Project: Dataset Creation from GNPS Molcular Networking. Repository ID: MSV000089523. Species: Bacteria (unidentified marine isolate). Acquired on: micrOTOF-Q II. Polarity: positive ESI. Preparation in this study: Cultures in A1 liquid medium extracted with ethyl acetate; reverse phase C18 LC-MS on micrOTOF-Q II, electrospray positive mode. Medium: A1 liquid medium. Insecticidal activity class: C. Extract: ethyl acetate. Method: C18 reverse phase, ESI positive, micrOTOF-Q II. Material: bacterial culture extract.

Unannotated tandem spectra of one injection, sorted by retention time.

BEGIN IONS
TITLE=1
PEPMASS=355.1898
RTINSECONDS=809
261.124 100
309.194 69
104.070 68
109.099 67
155.089 67
302.170 67
353.245 61
103.047 58
124.035 56
263.141 50
105.093 49
135.041 46
292.178 46
341.098 43
END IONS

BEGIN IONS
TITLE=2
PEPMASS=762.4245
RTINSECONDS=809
373.200 100
355.187 39
374.206 22
263.137 11
356.197 10
337.175 6
319.166 4
375.204 3
281.154 3
END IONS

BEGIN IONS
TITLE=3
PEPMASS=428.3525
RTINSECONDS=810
428.346 100
98.093 13
426.330 9
96.053 5
382.284 5
109.100 5
410.248 4
426.708 4
262.170 4
335.206 3
382.133 3
283.088 3
282.100 3
340.273 3
END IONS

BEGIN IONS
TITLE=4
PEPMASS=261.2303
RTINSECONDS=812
105.068 100
259.142 40
103.059 21
106.069 17
131.078 12
98.087 12
129.070 11
117.056 10
128.067 9
122.031 8
122.078 8
91.049 8
115.022 7
123.873 7
END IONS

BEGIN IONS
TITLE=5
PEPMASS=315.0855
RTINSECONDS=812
315.089 100
282.047 22
300.057 18
298.053 13
301.070 10
269.094 8
254.068 7
271.050 7
300.165 7
313.277 7
297.162 6
121.098 6
127.055 6
253.076 6
END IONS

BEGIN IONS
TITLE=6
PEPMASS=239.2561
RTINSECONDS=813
101.104 100
157.171 56
130.164 15
102.107 12
158.173 8
END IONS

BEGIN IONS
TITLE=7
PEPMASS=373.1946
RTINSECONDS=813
105.068 100
291.166 92
329.189 76
130.064 71
355.219 60
117.078 58
371.140 58
337.229 45
371.251 45
263.145 41
350.699 38
107.060 37
267.171 37
147.087 33
END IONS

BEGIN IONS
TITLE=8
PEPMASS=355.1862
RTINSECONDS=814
353.197 100
105.066 40
155.059 26
281.104 23
263.149 22
353.333 21
282.090 20
301.112 20
152.005 18
252.208 17
126.052 17
147.085 17
291.168 16
303.107 16
END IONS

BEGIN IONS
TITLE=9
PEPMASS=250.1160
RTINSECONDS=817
134.046 100
107.033 94
109.052 48
182.053 36
108.065 22
130.072 13
96.989 11
184.060 11
191.159 11
113.008 11
96.056 10
149.120 10
183.047 10
120.080 10
END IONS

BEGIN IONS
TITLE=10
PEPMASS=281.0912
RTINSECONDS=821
281.093 100
117.055 38
106.061 17
253.090 17
263.087 12
110.048 10
264.136 9
91.053 9
132.054 9
279.133 8
104.060 8
118.052 6
129.054 6
265.158 6
END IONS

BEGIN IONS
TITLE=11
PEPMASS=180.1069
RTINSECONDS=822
120.043 100
124.038 94
138.061 74
94.021 69
96.039 48
112.039 47
113.041 42
92.041 38
118.058 36
147.078 32
121.102 32
130.064 31
148.064 27
104.037 25
END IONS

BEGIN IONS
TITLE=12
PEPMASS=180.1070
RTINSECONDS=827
112.037 100
138.058 78
120.041 69
94.021 66
118.065 63
147.069 49
96.038 48
104.054 45
106.055 35
108.069 35
119.075 33
124.041 32
97.046 30
128.044 28
END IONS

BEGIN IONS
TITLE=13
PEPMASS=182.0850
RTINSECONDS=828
106.056 100
110.059 79
93.041 69
112.038 57
118.059 56
94.024 55
109.064 53
121.069 53
141.065 48
97.053 45
110.009 45
92.042 43
108.079 43
136.074 43
END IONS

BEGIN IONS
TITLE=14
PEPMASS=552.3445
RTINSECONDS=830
353.238 100
426.809 90
328.187 81
450.775 78
336.128 76
392.742 71
133.095 70
418.241 70
537.186 70
141.082 67
338.102 67
260.164 63
99.037 62
357.161 59
END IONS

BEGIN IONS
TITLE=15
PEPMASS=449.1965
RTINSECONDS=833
447.296 100
314.158 22
318.136 19
429.169 18
348.205 16
276.164 16
259.125 15
288.114 15
295.100 15
309.171 15
313.161 15
386.115 15
371.101 14
331.086 13
END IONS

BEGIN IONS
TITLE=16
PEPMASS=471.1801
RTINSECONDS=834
471.184 100
469.294 16
385.153 12
281.098 10
113.024 7
367.151 7
299.139 6
268.187 6
301.125 5
303.074 5
386.168 5
307.122 5
384.237 5
107.085 4
END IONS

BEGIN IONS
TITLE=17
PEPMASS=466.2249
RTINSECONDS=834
345.159 100
464.339 32
327.152 31
277.130 28
259.113 28
464.169 25
363.099 25
360.080 23
155.070 23
174.082 21
354.313 20
292.069 19
299.147 19
369.131 19
END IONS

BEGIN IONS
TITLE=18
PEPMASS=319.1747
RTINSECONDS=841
101.055 100
317.113 52
261.111 35
303.063 34
105.065 33
106.071 33
259.021 30
185.118 28
304.133 25
103.048 22
258.187 20
293.096 20
131.072 18
100.992 14
END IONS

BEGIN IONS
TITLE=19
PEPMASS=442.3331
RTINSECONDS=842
371.259 100
425.311 63
440.285 45
143.086 43
357.101 39
309.316 38
259.993 37
101.094 34
313.177 33
333.172 33
353.277 33
105.068 32
118.091 31
166.062 30
END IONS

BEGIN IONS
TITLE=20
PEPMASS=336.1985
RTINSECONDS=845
101.057 100
119.066 11
106.072 5
287.106 3
319.146 3
120.045 3
263.127 3
301.172 3
END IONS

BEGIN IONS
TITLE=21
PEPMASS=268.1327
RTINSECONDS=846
103.052 100
121.064 41
131.047 38
104.054 13
91.047 13
268.133 10
102.042 7
122.063 6
124.004 5
140.038 4
266.121 4
193.125 4
92.055 4
165.065 3
END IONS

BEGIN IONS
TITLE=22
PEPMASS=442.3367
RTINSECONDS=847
425.319 100
117.091 86
426.300 49
367.256 44
380.281 34
307.111 29
294.098 27
339.279 25
312.113 24
105.082 22
130.054 21
424.166 20
427.310 20
405.044 19
END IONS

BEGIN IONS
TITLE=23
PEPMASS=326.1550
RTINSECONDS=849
280.144 100
308.155 90
130.050 81
121.100 60
154.067 58
138.053 48
281.171 42
105.068 39
115.082 38
141.065 38
104.046 31
290.135 30
284.126 28
95.074 22
END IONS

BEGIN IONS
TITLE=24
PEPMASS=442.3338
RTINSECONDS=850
425.309 100
117.088 76
309.223 36
426.325 36
115.068 24
275.094 23
367.257 21
307.273 16
440.380 15
251.183 14
340.173 13
133.083 12
398.363 11
352.066 11
END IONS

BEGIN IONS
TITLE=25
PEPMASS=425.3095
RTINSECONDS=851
325.111 100
313.142 85
264.098 79
315.205 79
363.234 77
98.088 69
120.115 67
408.140 66
271.123 64
350.102 61
389.139 61
117.090 59
272.137 59
278.117 57
END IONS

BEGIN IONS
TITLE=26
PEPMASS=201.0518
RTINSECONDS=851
130.065 100
115.053 80
103.053 54
102.044 30
116.055 26
129.054 15
114.045 10
104.063 10
117.050 9
133.042 8
140.049 8
131.070 7
128.042 7
155.056 6
END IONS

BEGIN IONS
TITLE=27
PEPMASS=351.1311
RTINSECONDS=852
105.032 100
349.178 82
318.099 78
140.115 75
333.151 72
305.122 69
111.099 63
132.070 60
336.112 60
98.054 57
100.997 49
299.107 43
288.096 42
133.061 41
END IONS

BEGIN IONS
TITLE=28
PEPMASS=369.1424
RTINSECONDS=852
105.031 100
284.127 24
288.100 24
276.090 21
121.054 20
317.095 19
367.199 19
167.127 18
106.058 17
111.033 17
131.047 17
297.102 16
351.136 16
352.140 16
END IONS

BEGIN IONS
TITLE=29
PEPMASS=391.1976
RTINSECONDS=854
147.095 100
143.111 90
97.042 87
105.104 76
299.106 76
302.075 71
360.161 70
331.094 67
229.116 63
281.128 63
327.995 63
330.244 63
326.119 62
389.244 59
END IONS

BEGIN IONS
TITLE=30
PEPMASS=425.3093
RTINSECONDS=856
423.254 100
150.051 47
321.149 46
380.759 43
91.050 42
275.168 41
366.262 40
117.080 36
267.124 34
278.100 34
357.229 33
304.132 31
361.692 30
292.050 29
END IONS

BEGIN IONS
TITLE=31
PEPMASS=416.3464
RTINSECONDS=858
416.349 100
414.373 26
302.105 13
130.090 7
355.211 5
414.215 5
147.057 5
282.119 5
312.107 4
109.090 4
112.106 4
105.065 4
399.173 4
299.026 4
END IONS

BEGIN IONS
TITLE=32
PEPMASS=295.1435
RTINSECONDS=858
91.054 100
285.192 56
148.091 54
108.074 53
147.092 52
276.187 45
131.059 43
149.064 42
110.065 40
293.141 39
281.052 38
121.071 37
287.168 32
282.009 30
END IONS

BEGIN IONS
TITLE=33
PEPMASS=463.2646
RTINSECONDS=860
463.264 100
461.277 9
315.132 8
275.181 5
107.045 5
115.048 5
318.201 5
264.141 5
318.084 4
331.129 4
382.138 4
397.072 4
260.148 4
447.157 4
END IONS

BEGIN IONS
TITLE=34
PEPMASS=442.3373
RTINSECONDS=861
117.091 100
425.313 79
426.321 19
175.137 13
367.270 13
118.089 12
309.218 7
115.072 6
233.171 5
427.321 5
98.090 5
99.077 4
129.061 4
133.078 4
END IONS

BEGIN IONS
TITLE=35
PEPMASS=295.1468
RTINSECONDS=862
91.051 100
285.188 36
100.017 35
277.226 34
293.122 34
92.055 32
113.119 23
97.063 22
135.097 10
275.805 9
275.892 7
285.054 4
END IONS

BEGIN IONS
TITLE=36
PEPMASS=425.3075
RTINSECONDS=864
295.151 100
266.187 90
294.170 78
354.276 56
98.092 52
355.262 52
108.940 47
353.235 46
340.158 44
106.060 41
247.096 41
334.224 41
387.245 41
422.882 41
END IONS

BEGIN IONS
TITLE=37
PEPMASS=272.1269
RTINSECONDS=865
94.066 100
135.083 100
117.065 87
257.146 87
136.072 83
194.122 80
257.022 80
105.067 78
270.230 70
116.046 54
130.042 52
125.041 35
270.091 15
END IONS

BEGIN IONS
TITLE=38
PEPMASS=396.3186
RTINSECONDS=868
394.300 100
98.092 93
379.276 38
107.091 16
96.042 15
380.283 13
394.437 11
368.285 9
93.060 9
256.120 9
103.038 9
322.236 9
266.153 8
255.711 8
END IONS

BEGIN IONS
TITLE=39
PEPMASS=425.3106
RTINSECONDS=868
372.285 100
346.152 68
343.136 61
273.218 55
355.290 55
120.039 51
423.263 51
302.124 47
408.196 47
130.070 46
403.266 46
391.236 43
410.231 40
375.252 39
END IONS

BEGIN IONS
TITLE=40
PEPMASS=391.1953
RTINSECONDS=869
101.057 100
379.278 65
169.087 50
377.279 37
102.059 33
389.241 20
205.102 20
96.075 18
100.921 18
290.176 17
361.243 17
130.092 17
348.297 16
105.062 16
END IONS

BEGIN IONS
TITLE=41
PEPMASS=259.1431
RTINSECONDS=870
259.144 100
135.091 10
107.058 6
108.065 2
122.081 2
91.051 2
244.120 2
123.042 2
117.062 2
136.093 2
119.051 1
94.053 1
133.077 1
109.075 1
END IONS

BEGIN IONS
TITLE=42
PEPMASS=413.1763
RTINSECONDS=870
413.177 100
327.139 16
295.112 14
309.126 2
92.054 2
411.192 2
313.115 1
392.249 1
389.829 1
328.159 1
93.065 1
267.004 1
99.104 1
109.118 1
END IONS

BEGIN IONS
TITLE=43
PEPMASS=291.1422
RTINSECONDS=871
272.033 100
291.144 65
108.066 51
103.052 50
274.153 47
289.245 46
171.024 44
91.056 43
96.011 43
133.067 39
289.063 36
132.067 36
278.054 35
104.052 29
END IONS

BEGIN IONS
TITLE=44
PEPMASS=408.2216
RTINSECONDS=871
101.057 100
291.141 24
273.132 20
169.090 7
187.095 6
102.061 4
END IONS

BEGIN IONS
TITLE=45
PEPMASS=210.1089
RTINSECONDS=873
115.055 100
117.052 35
116.051 35
118.059 11
143.069 7
139.055 7
140.045 6
183.087 5
136.019 5
182.088 5
91.051 4
103.055 4
136.066 4
130.047 4
END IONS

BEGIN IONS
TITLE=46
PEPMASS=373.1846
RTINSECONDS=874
271.104 100
120.078 83
98.099 79
264.234 79
265.151 79
288.143 71
330.162 68
94.029 67
256.046 67
147.108 65
331.146 65
268.082 63
105.064 62
289.153 60
END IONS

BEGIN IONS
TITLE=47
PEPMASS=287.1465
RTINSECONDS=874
122.079 100
285.153 86
268.106 81
272.046 77
267.150 67
283.041 61
108.074 60
117.051 60
107.040 49
256.110 47
274.137 47
271.140 46
252.066 30
284.719 25
END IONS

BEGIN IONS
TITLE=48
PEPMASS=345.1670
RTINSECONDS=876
345.169 100
120.038 10
329.152 6
269.038 6
285.144 6
328.124 5
96.084 5
343.126 5
130.062 5
238.091 4
106.061 4
274.082 4
299.169 4
122.056 4
END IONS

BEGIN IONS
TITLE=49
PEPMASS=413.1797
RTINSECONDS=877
413.179 100
327.152 13
274.130 9
295.112 8
258.108 7
411.189 6
98.093 5
259.105 4
105.069 3
396.330 3
205.142 3
282.074 3
410.242 3
296.182 2
END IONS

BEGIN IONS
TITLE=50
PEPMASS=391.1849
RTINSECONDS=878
98.092 100
379.280 86
346.225 71
118.063 67
314.208 61
111.060 54
146.102 50
267.173 46
121.067 45
318.236 44
170.064 42
376.292 41
110.015 40
281.174 38
END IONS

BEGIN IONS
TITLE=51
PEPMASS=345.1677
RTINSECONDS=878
343.184 100
276.135 65
102.075 58
328.263 58
327.155 54
316.180 52
249.095 48
329.180 48
120.046 46
288.145 42
312.084 42
275.193 41
268.144 39
330.043 38
END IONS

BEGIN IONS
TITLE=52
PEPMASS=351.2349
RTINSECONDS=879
120.049 100
105.060 83
147.090 78
294.007 58
334.138 46
305.175 39
331.170 37
132.099 34
159.153 34
306.105 34
101.055 33
290.029 33
118.057 32
322.211 32
END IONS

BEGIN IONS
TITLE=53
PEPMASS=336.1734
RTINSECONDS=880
336.172 100
105.066 25
334.166 5
106.070 3
305.095 3
317.150 2
287.175 2
251.719 2
320.090 2
130.060 2
193.137 2
333.170 2
312.088 2
273.043 2
END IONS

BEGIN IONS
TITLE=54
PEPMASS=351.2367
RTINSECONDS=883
120.047 100
335.132 93
101.057 64
349.155 55
105.019 33
105.082 32
146.071 32
129.053 29
130.057 26
269.109 25
126.052 24
143.069 23
333.072 23
276.068 22
END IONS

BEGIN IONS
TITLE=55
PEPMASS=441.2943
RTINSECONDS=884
327.232 100
345.238 29
328.236 16
346.244 6
107.090 3
363.253 3
END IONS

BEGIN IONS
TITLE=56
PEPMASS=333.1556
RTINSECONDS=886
333.158 100
331.209 39
315.145 19
303.110 17
317.162 16
120.067 15
130.059 14
289.227 14
136.044 14
121.062 12
104.049 11
265.129 11
331.073 11
97.067 11
END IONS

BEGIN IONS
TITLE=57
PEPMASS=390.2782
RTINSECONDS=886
390.274 100
388.239 10
268.208 8
373.106 5
269.218 5
105.066 5
360.081 4
371.254 4
318.184 4
156.083 4
284.209 4
321.703 4
355.065 4
113.038 4
END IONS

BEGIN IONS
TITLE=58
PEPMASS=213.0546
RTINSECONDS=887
102.032 100
130.039 69
115.057 64
129.048 46
103.031 20
141.059 13
140.055 13
116.053 13
147.059 10
143.072 10
110.004 10
194.067 9
157.095 9
94.042 7
END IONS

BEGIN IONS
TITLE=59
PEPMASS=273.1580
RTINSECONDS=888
273.159 100
258.134 10
123.081 3
259.129 3
257.131 3
151.115 2
107.052 2
137.066 2
94.032 2
130.058 2
245.100 2
131.045 2
121.068 2
271.148 2
END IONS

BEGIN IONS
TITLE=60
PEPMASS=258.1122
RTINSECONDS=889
258.110 100
143.067 13
111.043 12
131.048 10
144.078 10
173.076 9
152.066 6
148.058 6
149.019 4
256.045 4
207.808 4
END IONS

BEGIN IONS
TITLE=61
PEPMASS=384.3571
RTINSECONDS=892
384.358 100
100.074 25
285.288 10
286.283 6
345.126 5
349.201 4
101.072 4
109.064 4
367.143 4
91.045 4
261.115 4
273.112 3
297.166 3
330.180 3
END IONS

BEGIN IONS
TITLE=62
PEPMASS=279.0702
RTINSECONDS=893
251.085 100
205.074 38
261.066 38
252.084 28
128.052 19
233.084 16
262.072 13
169.065 11
177.053 11
156.063 10
263.111 10
188.131 9
178.112 9
121.072 9
END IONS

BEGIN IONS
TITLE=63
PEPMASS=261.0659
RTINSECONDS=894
128.039 100
131.056 69
244.034 57
259.144 49
148.075 40
121.053 25
96.076 14
END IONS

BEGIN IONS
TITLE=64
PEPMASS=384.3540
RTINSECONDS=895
384.359 100
100.070 33
151.063 18
351.129 17
343.048 16
294.117 16
91.058 15
105.066 15
336.056 14
349.218 14
107.077 14
286.295 14
350.231 14
350.065 13
END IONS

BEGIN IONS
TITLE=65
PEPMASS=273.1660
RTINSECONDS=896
258.131 100
257.142 46
271.128 38
143.072 37
93.044 36
136.114 36
121.063 34
131.061 31
128.047 29
159.093 29
124.071 29
256.060 29
168.069 26
94.061 24
END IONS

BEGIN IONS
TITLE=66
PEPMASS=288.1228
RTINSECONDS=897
288.122 100
273.100 13
272.092 12
270.110 4
144.069 3
120.052 3
286.157 3
274.083 2
255.090 2
175.061 2
125.093 2
270.009 2
254.075 2
146.095 2
END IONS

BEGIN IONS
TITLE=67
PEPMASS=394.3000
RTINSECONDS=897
98.092 100
392.297 97
379.288 21
96.040 20
380.291 17
378.277 16
99.095 12
126.121 8
133.097 7
366.317 6
121.070 5
152.135 5
134.101 5
377.138 4
END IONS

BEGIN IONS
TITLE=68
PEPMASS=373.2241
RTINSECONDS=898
371.247 100
328.130 95
357.274 72
356.216 67
332.115 63
133.098 59
120.078 58
358.275 56
254.183 54
257.107 54
95.081 49
327.182 47
145.062 46
256.158 42
END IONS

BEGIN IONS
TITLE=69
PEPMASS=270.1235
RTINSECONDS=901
100.071 100
116.047 23
128.071 20
143.058 19
101.074 15
103.050 14
266.154 14
147.090 12
110.049 11
117.054 10
257.129 10
189.070 6
100.007 5
148.871 5
END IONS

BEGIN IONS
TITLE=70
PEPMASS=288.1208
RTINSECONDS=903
286.304 100
271.154 92
122.028 83
272.127 83
101.055 75
91.069 72
256.194 71
286.228 66
176.123 62
104.047 57
256.081 48
105.083 45
115.070 43
286.083 35
END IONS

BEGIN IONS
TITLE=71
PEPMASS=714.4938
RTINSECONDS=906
714.490 100
394.312 14
98.090 4
702.413 2
265.193 2
396.320 2
588.934 2
701.545 2
697.734 2
419.276 2
407.269 2
306.087 2
325.239 2
130.091 2
END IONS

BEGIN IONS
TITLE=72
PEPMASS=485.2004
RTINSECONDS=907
485.195 100
381.143 16
354.125 15
295.120 12
121.094 11
303.139 11
310.144 11
482.384 10
107.048 9
316.240 9
338.115 9
415.260 9
431.142 8
411.156 8
END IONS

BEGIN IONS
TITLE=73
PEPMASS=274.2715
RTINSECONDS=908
274.273 100
257.128 6
258.146 5
234.067 5
257.003 5
257.270 4
256.269 4
130.070 4
272.154 3
272.751 3
106.014 2
90.124 2
271.942 2
58.967 1
END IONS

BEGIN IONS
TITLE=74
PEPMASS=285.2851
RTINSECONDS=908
283.138 100
95.081 62
130.155 60
97.027 59
105.029 55
270.072 54
268.054 50
271.074 46
265.955 24
276.346 21
103.132 9
185.062 8
END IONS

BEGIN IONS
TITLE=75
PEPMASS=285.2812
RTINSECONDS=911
240.237 100
267.145 84
107.088 60
104.045 47
270.127 34
86.094 26
132.068 26
122.123 23
92.052 22
98.101 11
267.751 10
END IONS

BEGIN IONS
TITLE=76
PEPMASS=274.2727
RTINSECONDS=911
255.151 100
146.032 95
133.079 86
116.053 83
257.059 83
258.099 74
95.004 69
272.149 67
119.071 64
135.095 62
149.098 52
103.050 47
259.235 47
257.254 45
END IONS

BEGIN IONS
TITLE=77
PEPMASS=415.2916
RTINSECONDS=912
415.294 100
130.061 20
147.093 10
274.119 4
413.334 3
131.070 3
399.158 3
285.142 3
302.100 3
413.165 3
413.067 3
345.202 2
370.104 2
322.169 2
END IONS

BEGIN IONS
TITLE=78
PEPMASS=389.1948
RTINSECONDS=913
389.196 100
387.256 35
373.176 8
265.138 5
386.349 5
342.206 5
131.054 4
374.166 4
269.781 4
349.165 4
148.087 4
372.157 4
105.074 4
279.871 4
END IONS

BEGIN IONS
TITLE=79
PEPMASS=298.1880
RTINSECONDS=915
298.190 100
115.048 20
102.044 13
116.063 8
280.303 6
175.137 6
280.075 6
127.063 6
130.072 5
283.125 5
132.074 5
103.057 5
257.176 4
124.116 4
END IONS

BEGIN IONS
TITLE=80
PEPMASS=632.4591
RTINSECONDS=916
615.444 100
365.245 96
307.208 56
616.447 43
615.565 39
423.292 38
351.169 27
407.148 27
114.100 26
442.204 26
323.102 24
308.208 23
309.123 23
629.805 21
END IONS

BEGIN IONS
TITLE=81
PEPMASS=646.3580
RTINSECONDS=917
298.175 100
461.254 68
628.337 50
646.355 40
462.246 40
443.234 18
299.172 17
629.353 15
270.182 11
289.149 9
630.362 9
280.160 9
441.262 8
455.108 8
END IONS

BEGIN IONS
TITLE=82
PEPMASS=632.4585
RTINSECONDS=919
615.425 100
307.220 23
632.450 20
365.257 13
117.089 13
616.439 12
309.238 12
423.303 11
630.284 10
482.326 9
481.340 8
383.086 8
147.112 8
116.078 7
END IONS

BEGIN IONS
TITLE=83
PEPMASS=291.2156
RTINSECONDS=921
289.288 100
291.218 63
275.216 46
289.087 38
253.105 33
107.100 26
117.064 26
281.049 26
272.086 26
105.049 24
132.060 24
138.158 23
289.157 23
133.971 18
END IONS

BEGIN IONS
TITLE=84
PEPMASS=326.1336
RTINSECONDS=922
280.144 100
324.207 30
281.132 24
118.061 22
292.073 21
130.065 20
262.101 19
115.057 17
147.087 16
149.137 15
94.023 15
95.041 15
113.069 14
293.241 14
END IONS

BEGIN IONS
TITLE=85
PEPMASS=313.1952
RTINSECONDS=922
313.199 100
311.109 6
298.049 6
271.146 5
293.131 4
296.079 4
297.187 4
280.060 3
255.067 3
267.157 3
295.156 3
297.036 2
103.064 2
281.089 2
END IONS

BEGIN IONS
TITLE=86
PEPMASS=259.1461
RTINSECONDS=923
120.068 100
166.068 47
137.113 43
257.169 43
121.066 39
107.062 37
99.039 35
119.078 33
102.045 30
108.047 27
145.066 25
158.062 23
122.079 20
92.078 11
END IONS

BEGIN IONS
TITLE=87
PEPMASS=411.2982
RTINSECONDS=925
411.301 100
409.317 11
147.092 4
105.061 4
111.068 3
263.165 3
143.079 3
266.077 2
264.166 2
107.087 2
98.093 2
296.135 2
130.067 2
308.161 2
END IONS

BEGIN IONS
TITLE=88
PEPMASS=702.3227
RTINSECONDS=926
702.324 100
503.221 56
504.225 20
659.324 15
398.334 12
672.617 7
338.127 7
345.064 7
659.585 7
554.050 6
608.282 6
697.413 6
106.101 6
681.149 6
END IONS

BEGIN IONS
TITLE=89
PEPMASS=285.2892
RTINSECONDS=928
100.075 100
285.288 83
140.045 15
268.257 8
97.068 7
96.084 6
116.053 5
266.317 5
195.060 5
101.073 4
255.167 4
168.050 4
121.076 4
243.307 4
END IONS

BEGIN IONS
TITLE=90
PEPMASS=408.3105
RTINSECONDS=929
408.306 100
110.056 26
111.063 8
110.989 7
406.213 6
249.163 6
345.088 6
272.099 5
326.321 5
303.092 5
316.051 5
147.091 5
301.145 5
113.087 5
END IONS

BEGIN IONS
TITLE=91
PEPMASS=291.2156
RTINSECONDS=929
289.290 100
277.016 22
103.048 19
289.157 19
261.132 18
186.955 16
115.077 16
269.159 14
275.181 14
275.263 14
261.001 13
274.054 13
97.067 12
263.130 12
END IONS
